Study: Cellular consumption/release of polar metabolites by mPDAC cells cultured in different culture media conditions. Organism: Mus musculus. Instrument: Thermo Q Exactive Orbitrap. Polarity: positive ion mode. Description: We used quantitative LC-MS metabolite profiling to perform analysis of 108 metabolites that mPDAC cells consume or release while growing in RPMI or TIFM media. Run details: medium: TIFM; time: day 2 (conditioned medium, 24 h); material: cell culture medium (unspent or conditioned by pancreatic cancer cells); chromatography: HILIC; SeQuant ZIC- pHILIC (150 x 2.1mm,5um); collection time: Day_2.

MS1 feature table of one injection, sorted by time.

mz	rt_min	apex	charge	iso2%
183.078	7.22	4.1e4	-	-
234.186	7.22	4.1e4	-	-
401.249	7.22	3.8e4	-	-
266.076	7.24	8.9e5	-	-
204.087	7.24	6.4e5	-	-
244.080	7.24	4.7e5	-	-
245.091	7.24	3.9e5	-	-
581.429	7.24	1.6e5	1	-
455.182	7.24	1.5e5	-	-
267.110	7.24	1.1e5	-	-
373.136	7.24	8.7e4	-	-
134.064	7.24	8.2e4	-	-
334.191	7.24	7.1e4	-	-
392.289	7.24	7.0e4	-	-
230.125	7.24	6.8e4	-	-
141.066	7.24	6.1e4	-	-
200.055	7.24	6.1e4	-	-
229.155	7.24	4.8e4	-	-
190.098	7.24	4.7e4	-	-
247.167	7.24	4.4e4	-	-
168.077	7.26	3.2e5	-	-
123.056	7.26	1.4e5	-	-
174.014	7.26	1.0e5	-	-
104.067	7.26	9.8e4	-	-
174.097	7.26	8.5e4	-	-
235.081	7.26	8.3e4	-	-
147.081	7.26	7.5e4	-	-
198.076	7.26	6.9e4	-	-
213.143	7.26	6.3e4	-	-
190.050	7.26	5.2e4	-	-
250.051	7.26	4.3e4	-	-
605.249	7.26	4.2e4	-	-
648.462	7.26	4.2e4	-	-
155.082	7.26	4.2e4	-	-
191.093	7.28	8.9e4	-	-
285.120	7.28	8.7e4	-	-
340.349	7.28	7.9e4	-	-
138.094	7.28	6.6e4	-	-
253.124	7.28	4.8e4	-	-
424.364	7.28	4.1e4	-	-
296.157	7.30	4.3e5	-	-
129.076	7.30	4.0e5	-	-
229.123	7.30	2.6e5	-	-
244.107	7.30	1.9e5	-	-
161.066	7.30	1.2e5	-	-
248.114	7.30	1.1e5	-	-
307.102	7.30	5.3e4	-	-
231.125	7.30	5.0e4	-	-
192.160	7.30	5.0e4	-	-
332.150	7.30	4.8e4	-	-
159.444	7.30	4.4e4	-	-
314.180	7.30	4.2e4	-	-
182.118	7.30	4.1e4	-	-
164.094	7.32	4.7e5	-	-
146.083	7.32	1.9e5	-	-
116.072	7.32	1.8e5	-	-
264.167	7.32	1.7e5	-	-
269.071	7.32	1.3e5	-	-
166.094	7.32	7.0e4	-	-
317.208	7.32	6.4e4	-	-
202.108	7.32	6.2e4	-	-
250.179	7.32	4.4e4	-	-
154.087	7.32	4.4e4	-	-
267.167	7.34	9.7e4	-	-
243.075	7.34	5.6e4	-	-
186.149	7.34	5.2e4	-	-
122.081	7.34	4.5e4	-	-
292.151	7.36	1.7e5	-	-
268.151	7.36	1.3e5	-	-
179.084	7.36	6.3e4	-	-
155.046	7.36	6.1e4	-	-
276.145	7.36	5.7e4	-	-
395.143	7.36	5.0e4	-	-
237.088	7.36	4.9e4	-	-
512.417	7.36	4.8e4	-	-
553.833	7.36	4.1e4	-	-
578.869	7.36	3.8e4	-	-
196.111	7.38	6.7e5	-	-
218.093	7.38	3.4e5	-	-
178.123	7.38	3.4e5	1	-
167.113	7.38	1.5e5	-	-
194.103	7.38	1.4e5	-	-
167.101	7.38	1.0e5	-	-
172.072	7.38	9.7e4	-	-
302.148	7.38	9.0e4	-	-
226.083	7.38	8.3e4	-	-
227.044	7.38	6.6e4	-	-
167.013	7.38	6.4e4	-	-
175.108	7.38	5.3e4	-	-
192.062	7.38	5.3e4	-	-
518.902	7.38	5.0e4	-	-
385.327	7.38	4.1e4	-	-
142.117	7.38	3.8e4	-	-
146.981	7.40	4.9e5	-	-
172.061	7.40	3.9e5	-	-
280.166	7.40	2.8e5	-	-
129.066	7.40	1.6e5	-	-
151.036	7.40	7.5e4	-	-
98.072	7.40	5.4e4	-	-
405.201	7.40	5.3e4	-	-
275.278	7.40	4.4e4	-	-
138.095	7.42	2.2e5	-	-
209.115	7.42	1.8e5	-	-
139.055	7.42	1.5e5	-	-
144.066	7.42	1.2e5	-	-
302.276	7.42	9.4e4	-	-
161.093	7.42	8.6e4	-	-
301.172	7.42	8.6e4	-	-
162.097	7.42	8.5e4	-	-
250.989	7.42	6.1e4	-	-
234.088	7.42	6.0e4	-	-
82.048	7.42	5.8e4	-	-
139.065	7.42	3.8e4	-	-
261.122	7.44	4.1e5	1	-
128.954	7.44	4.0e5	-	-
161.074	7.44	2.7e5	-	-
140.048	7.44	2.4e5	-	-
180.077	7.44	1.8e5	-	-
322.911	7.44	1.3e5	-	-
104.075	7.44	1.1e5	-	-
223.150	7.44	8.9e4	-	-
179.049	7.44	7.6e4	-	-
144.928	7.44	5.3e4	-	-
369.178	7.44	5.2e4	-	-
184.134	7.44	4.3e4	-	-
321.915	7.44	3.8e4	-	-
105.068	7.44	3.7e4	-	-
174.039	7.46	2.9e5	-	-
121.040	7.46	2.4e5	-	-
152.102	7.46	2.4e5	-	-
179.056	7.46	1.7e5	-	-
255.121	7.46	1.1e5	-	-
424.038	7.46	8.5e4	-	-
198.113	7.46	7.8e4	-	-
134.091	7.46	7.4e4	-	-
570.459	7.46	5.6e4	-	-
865.300	7.46	4.7e4	-	-
184.072	7.48	6.1e5	-	-
185.093	7.48	2.8e5	-	-
160.097	7.48	1.4e5	-	-
316.191	7.48	9.4e4	-	-
136.043	7.48	9.1e4	-	-
228.099	7.48	7.0e4	-	-
214.083	7.48	6.8e4	-	-
215.066	7.48	5.9e4	-	-
180.102	7.48	5.7e4	-	-
260.138	7.48	5.6e4	-	-
155.118	7.48	4.6e4	-	-
94.053	7.50	9.9e4	-	-
181.100	7.50	8.0e4	-	-
232.119	7.50	5.7e4	-	-
157.061	7.52	1.2e5	-	-
468.391	7.52	7.2e4	-	-
116.072	7.52	6.1e4	-	-
164.137	7.52	4.4e4	-	-
130.081	7.54	1.8e5	-	-
283.073	7.56	2.5e5	-	-
129.103	7.56	1.3e5	-	-
130.080	7.56	1.1e5	-	-
162.078	7.56	1.0e5	-	-
298.177	7.56	5.6e4	-	-
411.561	7.56	4.3e4	-	-
175.002	7.56	3.7e4	-	-
264.156	7.58	5.2e5	-	-
243.080	7.58	2.4e5	-	-
247.149	7.58	1.7e5	-	-
131.084	7.58	1.1e5	-	-
104.067	7.58	9.3e4	-	-
346.196	7.58	8.7e4	-	-
344.229	7.58	6.4e4	-	-
200.055	7.58	4.2e4	-	-
106.972	7.58	4.2e4	-	-
118.081	7.60	6.3e5	-	-
236.145	7.60	1.7e5	-	-
378.170	7.60	1.5e5	-	-
130.074	7.60	1.2e5	-	-
182.132	7.60	9.3e4	-	-
107.674	7.60	9.0e4	-	-
130.096	7.60	9.0e4	-	-
680.480	7.60	8.0e4	-	-
178.108	7.60	7.4e4	-	-
408.370	7.60	7.1e4	-	-
135.104	7.60	6.5e4	-	-
600.851	7.60	6.4e4	-	-
186.113	7.60	5.8e4	-	-
130.104	7.60	5.6e4	-	-
267.164	7.60	5.4e4	-	-
115.618	7.60	4.3e4	-	-
213.114	7.60	3.8e4	-	-
84.081	7.62	3.7e5	-	-
134.082	7.62	1.5e5	-	-
262.150	7.62	1.1e5	-	-
177.116	7.62	8.6e4	-	-
225.124	7.62	8.0e4	-	-
114.092	7.62	7.5e4	-	-
254.116	7.62	7.1e4	-	-
118.082	7.64	8.3e5	-	-
339.346	7.64	4.6e5	-	-
400.888	7.64	2.4e5	1	-
118.093	7.64	1.9e5	-	-
